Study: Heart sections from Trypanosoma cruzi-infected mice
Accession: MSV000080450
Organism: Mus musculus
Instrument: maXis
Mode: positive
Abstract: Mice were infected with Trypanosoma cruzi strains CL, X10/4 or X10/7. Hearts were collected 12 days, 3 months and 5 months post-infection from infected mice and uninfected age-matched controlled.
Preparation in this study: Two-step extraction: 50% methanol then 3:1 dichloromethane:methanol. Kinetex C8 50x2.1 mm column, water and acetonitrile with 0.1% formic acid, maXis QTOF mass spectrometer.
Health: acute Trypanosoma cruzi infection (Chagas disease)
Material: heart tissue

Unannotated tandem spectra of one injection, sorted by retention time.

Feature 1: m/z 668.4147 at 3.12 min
mz <- c(81.0352, 81.0710, 86.0981, 98.9859, 104.1081, 125.0016, 143.0153, 184.0752, 185.0788, 186.0814, 618.3771, 666.4006, 668.4138)
intensity <- c(2, 1, 35, 2, 3, 24, 1, 100, 7, 1, 4, 1, 3)

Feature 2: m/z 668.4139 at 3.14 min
mz <- c(79.0549, 81.0345, 81.0713, 83.0884, 86.0982, 91.0553, 104.1082, 107.0512, 125.0018, 126.0078, 184.0750, 185.0780, 341.3069, 475.3406)
intensity <- c(3, 3, 2, 1, 33, 2, 3, 2, 27, 2, 100, 8, 1, 3)

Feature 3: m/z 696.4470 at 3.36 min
mz <- c(81.0720, 86.0982, 87.1021, 98.9855, 104.1082, 125.0018, 184.0751, 185.0781, 186.0811, 646.4117, 693.4780)
intensity <- c(1, 24, 1, 2, 1, 20, 100, 5, 1, 1, 3)

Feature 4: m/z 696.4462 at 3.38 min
mz <- c(86.0979, 87.1006, 95.0875, 98.9858, 104.1087, 125.0012, 133.0670, 143.0120, 184.0752, 185.0776, 186.0805, 646.4119, 693.4667, 696.4514)
intensity <- c(24, 1, 1, 2, 2, 21, 1, 1, 100, 8, 1, 3, 2, 3)

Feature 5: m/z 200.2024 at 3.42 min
mz <- c(79.0574, 83.0885, 84.0818, 84.9326, 92.9455, 95.0879, 107.9549, 123.0788, 128.1087, 149.9604, 160.0948, 182.1931, 183.0843, 200.2053)
intensity <- c(7, 36, 48, 9, 11, 11, 8, 14, 9, 12, 7, 25, 4, 100)

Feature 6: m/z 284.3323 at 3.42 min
mz <- c(79.0463, 80.0509, 84.0570, 91.0573, 95.0877, 96.0803, 97.0633, 118.0455, 135.1176, 142.9794, 195.0806, 242.2502, 282.2812, 284.3315)
intensity <- c(7, 8, 8, 9, 14, 6, 16, 6, 6, 7, 8, 15, 13, 100)

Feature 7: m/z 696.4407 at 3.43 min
mz <- c(81.0361, 81.0719, 85.1026, 86.0982, 87.1019, 98.9856, 104.1072, 107.0519, 125.0014, 135.0817, 184.0754, 185.0788, 503.3734, 696.4467)
intensity <- c(9, 4, 2, 35, 2, 2, 5, 2, 31, 2, 100, 8, 7, 2)

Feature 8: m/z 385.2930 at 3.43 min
mz <- c(84.0825, 98.9843, 106.0706, 125.0011, 130.0435, 133.0676, 155.0994, 166.9948, 184.0752, 213.0414, 225.0410, 235.2166, 291.0350, 385.2971)
intensity <- c(11, 35, 13, 17, 12, 28, 14, 12, 31, 11, 17, 14, 12, 100)

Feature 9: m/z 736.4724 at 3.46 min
mz <- c(79.0551, 81.0360, 86.0982, 87.1009, 98.9856, 104.1091, 125.0016, 143.0111, 184.0750, 185.0773, 686.4421)
intensity <- c(1, 1, 21, 2, 1, 2, 19, 2, 100, 5, 2)

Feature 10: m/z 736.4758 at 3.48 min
mz <- c(86.0978, 87.1026, 98.9844, 104.1094, 125.0013, 184.0752, 185.0778, 341.3113, 686.4410)
intensity <- c(22, 1, 1, 2, 15, 100, 4, 1, 2)

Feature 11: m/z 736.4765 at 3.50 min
mz <- c(81.0363, 86.0983, 87.1007, 93.0712, 95.0878, 98.9868, 104.1078, 120.0809, 125.0016, 184.0752, 185.0780)
intensity <- c(1, 26, 2, 1, 1, 3, 3, 1, 22, 100, 6)

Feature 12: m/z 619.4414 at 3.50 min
mz <- c(79.0565, 81.0338, 81.0710, 83.0862, 85.0667, 86.0981, 98.9860, 110.0759, 125.0018, 126.0037, 184.0748, 185.0781, 479.3352, 619.4384)
intensity <- c(3, 2, 3, 2, 2, 31, 6, 2, 34, 4, 100, 4, 2, 71)

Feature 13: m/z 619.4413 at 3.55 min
mz <- c(80.0607, 83.0503, 83.0865, 86.0980, 87.0996, 95.0858, 98.9847, 104.1068, 125.0017, 184.0747, 185.0786, 477.3596, 481.3562, 619.4391)
intensity <- c(4, 2, 2, 29, 2, 3, 4, 3, 38, 100, 5, 4, 3, 44)

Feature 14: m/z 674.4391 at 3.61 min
mz <- c(86.0982, 87.1009, 95.0869, 98.9858, 104.1087, 125.0012, 143.0108, 184.0747, 185.0796, 674.4408)
intensity <- c(44, 4, 1, 3, 3, 36, 2, 100, 5, 5)

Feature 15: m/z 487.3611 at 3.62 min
mz <- c(77.0437, 81.0715, 85.0301, 86.0368, 86.0987, 110.0650, 116.9949, 117.9631, 124.9994, 149.1326, 167.0015, 238.0585, 484.8307, 487.3594)
intensity <- c(6, 8, 7, 7, 14, 5, 9, 5, 14, 5, 6, 5, 6, 100)

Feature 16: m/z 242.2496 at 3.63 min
mz <- c(81.0711, 112.9960, 134.0749, 169.0313, 180.0545, 211.0612, 242.2492)
intensity <- c(14, 9, 11, 13, 9, 12, 100)

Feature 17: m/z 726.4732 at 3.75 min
mz <- c(86.0981, 95.0883, 98.9856, 104.1085, 125.0019, 126.0085, 143.0107, 184.0752, 185.0797, 186.0788, 199.0993, 341.3085, 726.4706)
intensity <- c(31, 2, 2, 1, 20, 1, 2, 100, 6, 1, 1, 1, 4)

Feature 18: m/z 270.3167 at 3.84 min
mz <- c(84.0830, 102.0929, 123.0799, 128.1158, 135.0795, 137.0148, 151.0775, 151.9870, 184.1292, 189.1106, 191.1813, 215.0312, 228.2327, 270.3195)
intensity <- c(12, 16, 12, 15, 11, 18, 12, 12, 21, 16, 15, 9, 50, 100)

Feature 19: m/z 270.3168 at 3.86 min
mz <- c(86.1102, 88.0655, 91.0564, 95.0519, 98.0985, 102.0902, 116.1073, 119.9911, 121.1047, 143.0817, 174.1179, 210.2206, 228.2328, 270.3194)
intensity <- c(13, 10, 18, 11, 10, 16, 35, 11, 10, 10, 16, 10, 45, 100)

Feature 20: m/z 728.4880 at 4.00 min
mz <- c(81.0725, 83.0876, 86.0983, 104.1113, 109.1016, 119.0848, 121.0662, 125.0018, 131.0882, 143.0149, 143.0878, 184.0752, 185.0782, 728.4844)
intensity <- c(4, 2, 25, 4, 1, 2, 2, 20, 2, 1, 1, 100, 5, 4)

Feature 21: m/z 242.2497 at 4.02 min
mz <- c(83.0924, 85.9483, 95.0196, 124.9978, 242.2513)
intensity <- c(14, 11, 18, 16, 100)

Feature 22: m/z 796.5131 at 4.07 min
mz <- c(79.0559, 81.0727, 86.0979, 91.0557, 95.0865, 104.1101, 105.0705, 119.0876, 125.0014, 131.0859, 184.0754, 185.0791, 651.5204, 653.5421)
intensity <- c(4, 1, 15, 4, 2, 1, 1, 2, 21, 1, 100, 4, 1, 3)

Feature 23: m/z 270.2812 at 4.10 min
mz <- c(83.0864, 91.0559, 116.1075, 117.0722, 120.0812, 132.0787, 134.9948, 157.9803, 172.1626, 197.0767, 224.1349, 270.2821)
intensity <- c(3, 3, 4, 4, 4, 2, 3, 5, 3, 3, 3, 100)

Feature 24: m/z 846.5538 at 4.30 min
mz <- c(79.0556, 86.0986, 87.1024, 104.1072, 109.1029, 125.0016, 143.0120, 184.0752, 185.0786, 846.5477)
intensity <- c(2, 16, 1, 1, 1, 17, 1, 100, 5, 2)

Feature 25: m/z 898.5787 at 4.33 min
mz <- c(86.0980, 87.1013, 104.1090, 125.0013, 143.0131, 184.0749, 185.0781)
intensity <- c(20, 2, 2, 15, 1, 100, 6)

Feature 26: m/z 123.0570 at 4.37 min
mz <- c(80.0512, 83.0577, 96.0508, 105.0428, 123.0579)
intensity <- c(26, 13, 6, 5, 100)

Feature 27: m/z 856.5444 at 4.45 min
mz <- c(79.0564, 81.0727, 86.0983, 87.1024, 91.0545, 95.0872, 98.9874, 104.1085, 105.0719, 125.0016, 184.0748, 185.0781, 341.3067)
intensity <- c(1, 1, 19, 1, 1, 1, 1, 3, 1, 14, 100, 4, 1)

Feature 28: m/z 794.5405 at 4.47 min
mz <- c(79.0550, 81.0704, 86.0982, 91.0566, 95.0869, 98.9841, 104.1081, 105.0722, 125.0017, 184.0752, 185.0785, 186.0788, 651.5330, 653.5588)
intensity <- c(3, 2, 19, 3, 3, 2, 2, 2, 18, 100, 8, 2, 3, 2)

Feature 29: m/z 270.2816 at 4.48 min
mz <- c(79.0548, 80.0595, 83.0882, 84.0875, 85.1044, 137.0472, 157.0152, 169.9765, 173.0116, 270.2841)
intensity <- c(9, 9, 13, 12, 12, 12, 10, 9, 7, 100)

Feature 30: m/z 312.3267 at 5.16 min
mz <- c(82.0707, 88.0420, 92.0510, 110.0324, 110.1048, 128.0591, 168.0967, 173.0615, 191.1124, 215.0947, 218.0201, 230.0828, 294.3231, 310.3225)
intensity <- c(40, 30, 100, 18, 24, 33, 23, 25, 48, 26, 28, 31, 40, 36)

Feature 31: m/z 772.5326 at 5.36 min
mz <- c(79.0559, 81.0714, 86.0982, 91.0570, 93.0713, 95.0870, 105.0735, 119.0883, 125.0018, 131.0874, 184.0751, 185.0782, 385.2768, 628.5483)
intensity <- c(10, 11, 19, 10, 9, 9, 7, 7, 19, 5, 100, 6, 12, 4)

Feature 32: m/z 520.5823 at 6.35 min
mz <- c(83.0891, 109.1046, 219.0009, 230.9766, 254.2948, 262.2605, 270.3198, 280.2988, 284.3328, 466.3988, 517.3126, 517.5461, 518.5638, 520.5836)
intensity <- c(6, 3, 3, 3, 4, 3, 3, 3, 5, 2, 2, 4, 12, 100)

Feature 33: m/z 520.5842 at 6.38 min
mz <- c(81.0721, 83.0871, 84.0906, 85.1027, 86.0990, 97.0985, 117.0011, 125.0054, 180.0045, 184.0736, 242.2879, 270.3177, 518.5591, 520.5840)
intensity <- c(7, 7, 3, 2, 6, 5, 3, 3, 3, 5, 7, 5, 7, 100)

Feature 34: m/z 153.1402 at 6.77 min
mz <- c(110.0723, 111.0936, 153.1409)
intensity <- c(18, 6, 100)

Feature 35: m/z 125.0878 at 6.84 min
mz <- c(81.0537, 83.0626, 84.0465, 84.0670, 98.9860)
intensity <- c(58, 100, 89, 39, 42)

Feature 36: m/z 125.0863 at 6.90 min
mz <- c(79.0406, 81.0549, 83.0623, 84.0594, 107.0586, 109.0368, 125.0901)
intensity <- c(53, 36, 21, 38, 40, 24, 100)

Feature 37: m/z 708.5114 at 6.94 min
mz <- c(251.0461, 327.0791, 328.0824, 383.1420, 439.2038, 440.2091, 495.2666, 496.2695, 551.3315, 552.3318, 607.3925, 608.3949, 663.4522, 664.4527)
intensity <- c(27, 79, 13, 62, 85, 16, 100, 32, 47, 15, 44, 18, 26, 11)

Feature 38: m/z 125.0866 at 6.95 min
mz <- c(83.0634, 84.0567, 84.0816, 107.0622, 125.0861)
intensity <- c(47, 48, 24, 57, 100)

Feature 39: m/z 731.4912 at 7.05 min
mz <- c(86.0980, 125.0012, 184.0740, 185.0788, 327.0834, 337.2801, 339.2913, 383.1459, 439.2045, 495.2737, 685.4468, 686.4393, 687.4405, 688.4478)
intensity <- c(25, 22, 100, 12, 4, 3, 2, 2, 4, 3, 2, 32, 25, 5)

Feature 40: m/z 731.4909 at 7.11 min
mz <- c(75.1034, 86.0976, 87.0454, 98.9842, 104.1078, 125.0011, 143.0188, 184.0750, 185.0795, 327.0901, 607.3912, 686.4377, 687.4407, 688.4435)
intensity <- c(2, 22, 1, 1, 2, 13, 1, 100, 4, 1, 1, 13, 13, 1)

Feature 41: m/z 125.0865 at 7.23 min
mz <- c(81.0544, 83.0629, 84.0524, 116.9735, 125.0885)
intensity <- c(28, 94, 64, 18, 100)

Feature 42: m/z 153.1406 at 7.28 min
mz <- c(95.0674, 96.0826, 111.0976, 135.0577, 153.1405)
intensity <- c(8, 15, 10, 11, 100)

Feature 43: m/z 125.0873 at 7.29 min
mz <- c(83.0627, 106.0292, 107.0608, 108.0659, 125.0869)
intensity <- c(69, 19, 14, 13, 100)

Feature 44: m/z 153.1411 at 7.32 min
mz <- c(82.0666, 96.0804, 98.0851, 106.0662, 110.0723, 111.0900, 125.0851, 135.0599, 153.1410)
intensity <- c(9, 9, 7, 8, 18, 9, 6, 10, 100)

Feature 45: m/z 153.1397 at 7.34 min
mz <- c(83.0621, 98.0617, 98.0875, 110.0733, 111.0958, 153.1411)
intensity <- c(10, 6, 10, 9, 5, 100)

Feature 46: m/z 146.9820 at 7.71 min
mz <- c(107.0712, 119.9773, 121.9651, 123.9646, 133.9604)
intensity <- c(9, 5, 10, 100, 27)

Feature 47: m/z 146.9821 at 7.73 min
mz <- c(84.0802, 105.0421, 118.0746, 122.9713, 123.9654)
intensity <- c(12, 10, 15, 13, 100)

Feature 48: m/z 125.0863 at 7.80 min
mz <- c(83.0624, 84.0600, 97.0459, 107.0617, 125.0864)
intensity <- c(100, 16, 16, 15, 61)

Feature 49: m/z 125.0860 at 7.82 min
mz <- c(81.0539, 83.0618, 84.0541, 84.0644, 96.0439, 107.0653, 108.0571, 108.9890, 125.0863)
intensity <- c(14, 100, 18, 24, 13, 39, 7, 6, 84)

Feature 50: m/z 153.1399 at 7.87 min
mz <- c(78.0466, 81.0453, 83.0627, 96.0887, 109.0670, 111.0912, 120.0463, 124.0894, 125.1108, 153.1403)
intensity <- c(8, 6, 7, 8, 10, 4, 5, 7, 14, 100)

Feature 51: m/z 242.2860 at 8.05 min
mz <- c(95.0597, 104.0210, 106.0906, 106.1436, 113.0201, 129.0492, 129.0720, 133.0774, 196.0743, 226.2031, 242.2866)
intensity <- c(10, 9, 4, 8, 13, 13, 4, 15, 6, 10, 100)

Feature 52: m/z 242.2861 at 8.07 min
mz <- c(115.0527, 129.0467, 145.0422, 155.0459, 156.0667, 161.0678, 161.1084, 175.0878, 198.1266, 240.2327, 242.2884)
intensity <- c(4, 7, 6, 5, 5, 8, 6, 5, 9, 13, 100)

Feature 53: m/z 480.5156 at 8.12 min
mz <- c(86.0949, 125.0817, 140.9885, 152.9696, 228.2301, 230.2489, 240.2826, 254.2841, 256.2677, 289.0601, 408.2043, 437.5027, 464.5239, 480.5189)
intensity <- c(8, 9, 9, 7, 12, 8, 9, 11, 14, 7, 9, 11, 12, 100)

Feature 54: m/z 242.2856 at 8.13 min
mz <- c(85.0985, 114.9575, 118.0302, 129.0468, 131.0303, 143.9685, 145.0450, 171.1024, 174.1021, 214.8032, 242.2869)
intensity <- c(9, 9, 13, 8, 10, 12, 6, 5, 8, 15, 100)

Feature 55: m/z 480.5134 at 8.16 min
mz <- c(81.0743, 84.0827, 85.1048, 95.0874, 104.9881, 107.0931, 177.8327, 215.0244, 228.2279, 254.2822, 256.2679, 282.3125, 464.5255, 480.5199)
intensity <- c(9, 7, 9, 9, 9, 8, 12, 9, 9, 14, 21, 8, 8, 100)

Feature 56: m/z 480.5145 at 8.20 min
mz <- c(79.0566, 82.0530, 85.1038, 95.0737, 96.0830, 166.0375, 176.1073, 228.2371, 230.2445, 256.2640, 270.3288, 391.1505, 478.5188, 480.5188)
intensity <- c(7, 7, 7, 10, 6, 6, 8, 7, 8, 45, 9, 6, 7, 100)

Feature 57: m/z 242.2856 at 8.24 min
mz <- c(77.0064, 79.0219, 94.0523, 129.0555, 130.0420, 135.1033, 145.0812, 147.0776, 161.0838, 177.0999, 186.0963, 201.1172, 215.1246, 242.2876)
intensity <- c(11, 9, 13, 21, 14, 10, 10, 10, 11, 13, 12, 9, 11, 100)

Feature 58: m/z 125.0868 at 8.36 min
mz <- c(81.0417, 82.0672, 82.9385, 83.0618, 84.0563, 97.0742, 123.0572, 125.0866)
intensity <- c(9, 6, 5, 100, 12, 6, 7, 46)

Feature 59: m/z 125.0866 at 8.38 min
mz <- c(83.0625, 84.0634, 107.0633, 125.0874)
intensity <- c(100, 16, 20, 51)

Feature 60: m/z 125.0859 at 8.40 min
mz <- c(79.0384, 80.0528, 82.9378, 83.0628, 84.0568, 84.0787, 107.0631, 108.0791, 109.0765, 119.9548, 125.0868)
intensity <- c(3, 15, 6, 100, 28, 6, 9, 4, 7, 5, 46)

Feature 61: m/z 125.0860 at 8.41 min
mz <- c(83.0619, 84.0567, 94.0654, 100.9492, 107.0621, 125.0857)
intensity <- c(100, 17, 3, 5, 13, 31)

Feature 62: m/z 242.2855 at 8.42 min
mz <- c(121.0859, 129.0507, 149.0861, 169.0982, 174.0998, 186.0917, 199.1123, 200.1164, 214.1357, 242.2883)
intensity <- c(11, 16, 7, 5, 10, 8, 6, 6, 6, 100)

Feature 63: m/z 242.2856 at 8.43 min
mz <- c(84.0793, 123.0802, 124.0419, 129.0523, 145.0469, 174.1066, 201.1142, 207.1395, 215.1487, 239.0996, 242.2868)
intensity <- c(3, 6, 7, 11, 9, 5, 5, 7, 5, 9, 100)

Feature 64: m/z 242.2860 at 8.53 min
mz <- c(83.0865, 85.1044, 92.0511, 129.0543, 172.0952, 183.1064, 214.1621, 242.2872)
intensity <- c(8, 12, 8, 26, 15, 9, 6, 100)

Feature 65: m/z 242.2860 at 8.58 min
mz <- c(92.0485, 100.1103, 111.0420, 129.0489, 131.0593, 142.0486, 174.0532, 199.1111, 202.0953, 242.2871)
intensity <- c(11, 12, 17, 8, 11, 11, 13, 13, 6, 100)

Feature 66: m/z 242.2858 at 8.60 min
mz <- c(77.0393, 81.0480, 84.0941, 85.1027, 105.0438, 106.0663, 119.0626, 131.0294, 134.0673, 145.0429, 162.1093, 176.0796, 186.1295, 242.2870)
intensity <- c(10, 17, 21, 26, 12, 12, 12, 14, 14, 24, 15, 11, 16, 100)

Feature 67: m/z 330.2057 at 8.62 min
mz <- c(83.0631, 84.0465, 88.0767, 107.0623, 124.0899, 148.0867, 159.0703, 165.1197, 166.0967, 190.1126, 207.1248, 209.1238, 261.0768, 300.1633)
intensity <- c(82, 12, 14, 23, 100, 42, 19, 16, 19, 11, 43, 13, 10, 14)

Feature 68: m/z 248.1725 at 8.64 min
mz <- c(82.0537, 83.0608, 96.0675, 124.0888, 125.0911, 134.0960, 148.0876, 149.0846, 185.1045, 189.1189, 206.1438)
intensity <- c(6, 5, 7, 100, 10, 3, 19, 6, 5, 5, 5)

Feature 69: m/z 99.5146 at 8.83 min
mz <- c(88.0061, 88.0790, 89.9530, 92.9500, 97.0121, 98.0116)
intensity <- c(37, 25, 16, 51, 100, 41)

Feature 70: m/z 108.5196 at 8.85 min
mz <- c(74.9438, 84.0048, 85.0042, 88.0069, 89.0018, 92.9495, 97.0119, 98.0080, 102.9445, 106.0171, 107.0126)
intensity <- c(5, 6, 6, 13, 2, 6, 34, 7, 6, 100, 10)

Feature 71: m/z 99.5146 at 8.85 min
mz <- c(84.9465, 92.9464, 96.0096, 97.0117, 97.0873)
intensity <- c(7, 6, 10, 100, 11)

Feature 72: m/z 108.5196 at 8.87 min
mz <- c(74.9389, 88.0041, 89.1072, 89.9520, 93.9608, 97.0117, 98.0085, 101.9447, 102.9544, 106.0176)
intensity <- c(35, 33, 8, 6, 14, 44, 38, 12, 12, 100)

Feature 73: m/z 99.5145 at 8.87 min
mz <- c(74.9382, 79.0014, 88.0064, 89.0020, 92.9509, 94.9474, 97.0110)
intensity <- c(9, 13, 10, 4, 20, 9, 100)

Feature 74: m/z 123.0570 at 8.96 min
mz <- c(78.0354, 80.0535, 80.9286, 83.0617, 89.9523, 90.9515, 95.9595, 96.0492, 99.9482, 105.0684, 107.0658, 116.9732, 118.9771, 123.0571)
intensity <- c(8, 23, 5, 12, 5, 15, 5, 6, 6, 6, 6, 16, 7, 100)

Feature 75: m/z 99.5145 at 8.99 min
mz <- c(87.0052, 88.0068, 89.0075, 92.9504, 93.9632, 96.0122, 97.0118)
intensity <- c(42, 36, 30, 14, 19, 19, 100)

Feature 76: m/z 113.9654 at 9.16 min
mz <- c(90.9486, 92.9501, 100.9452, 107.9629, 108.9604, 113.9666)
intensity <- c(100, 7, 10, 8, 45, 18)

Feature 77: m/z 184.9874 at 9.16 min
mz <- c(84.9454, 84.9614, 97.9923, 101.9487, 102.9584, 116.9734, 118.9427, 118.9676, 119.9639, 126.9682, 128.9946, 137.9669, 155.9823, 159.0361)
intensity <- c(15, 62, 21, 40, 25, 100, 29, 25, 29, 28, 19, 24, 26, 20)

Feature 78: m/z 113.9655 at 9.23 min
mz <- c(74.9395, 90.9138, 90.9492, 100.9438, 101.9438, 107.9646, 108.9596, 113.9676)
intensity <- c(6, 5, 100, 22, 6, 8, 38, 7)

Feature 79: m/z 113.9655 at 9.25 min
mz <- c(89.9413, 89.9541, 90.9496, 91.0051, 99.0081, 100.9449, 107.9620, 108.9589, 113.9650)
intensity <- c(4, 4, 100, 5, 4, 17, 3, 31, 4)

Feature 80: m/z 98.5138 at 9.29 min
mz <- c(87.0051, 88.0035, 90.9488, 96.0147)
intensity <- c(31, 44, 100, 69)

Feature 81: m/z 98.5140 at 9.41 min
mz <- c(78.0013, 84.0039, 87.0072, 87.0285, 90.9493, 96.0133, 97.0125)
intensity <- c(17, 14, 100, 17, 93, 50, 15)

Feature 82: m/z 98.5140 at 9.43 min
mz <- c(82.9981, 87.0060, 90.9505, 91.0351, 96.0108)
intensity <- c(7, 45, 18, 3, 100)

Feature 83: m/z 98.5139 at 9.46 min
mz <- c(74.9402, 85.0056, 87.0060, 87.1167, 88.0242, 90.9495, 96.0119, 97.0102)
intensity <- c(10, 10, 100, 13, 8, 51, 79, 23)

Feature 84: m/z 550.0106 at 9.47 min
mz <- c(74.9350, 90.9488, 92.9496, 108.9581, 115.9636, 117.9619, 133.9729, 151.9855, 184.9569, 247.9333, 248.9191, 302.3614, 321.9308, 526.9995)
intensity <- c(38, 40, 32, 32, 56, 55, 100, 31, 35, 60, 31, 28, 34, 35)

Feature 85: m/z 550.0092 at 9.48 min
mz <- c(74.9333, 92.9515, 95.0128, 115.9621, 133.9715, 151.9823, 175.9899, 185.9492, 232.9250, 250.9145, 319.9360, 321.9339, 369.9675, 526.9916)
intensity <- c(15, 37, 22, 49, 100, 22, 17, 15, 18, 29, 24, 20, 15, 20)

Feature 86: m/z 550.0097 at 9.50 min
mz <- c(74.9364, 92.9506, 95.0104, 113.9653, 115.9628, 131.9763, 133.9734, 151.9797, 184.9547, 236.9623, 247.9371, 259.9398, 360.8593, 453.9502)
intensity <- c(48, 34, 36, 47, 100, 32, 84, 70, 39, 40, 96, 33, 37, 39)

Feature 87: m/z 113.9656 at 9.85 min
mz <- c(74.9399, 89.9524, 90.9499, 100.9454, 102.9439, 108.9599, 113.9636)
intensity <- c(10, 3, 100, 23, 3, 61, 2)

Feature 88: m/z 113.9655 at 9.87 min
mz <- c(90.9499, 100.9442, 108.9580, 113.9645)
intensity <- c(100, 13, 35, 13)

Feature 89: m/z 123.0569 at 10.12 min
mz <- c(78.0341, 80.0516, 80.9427, 81.0486, 82.9286, 84.9604, 90.9496, 96.0476, 105.0468, 123.0566)
intensity <- c(2, 100, 2, 3, 2, 2, 2, 11, 3, 65)
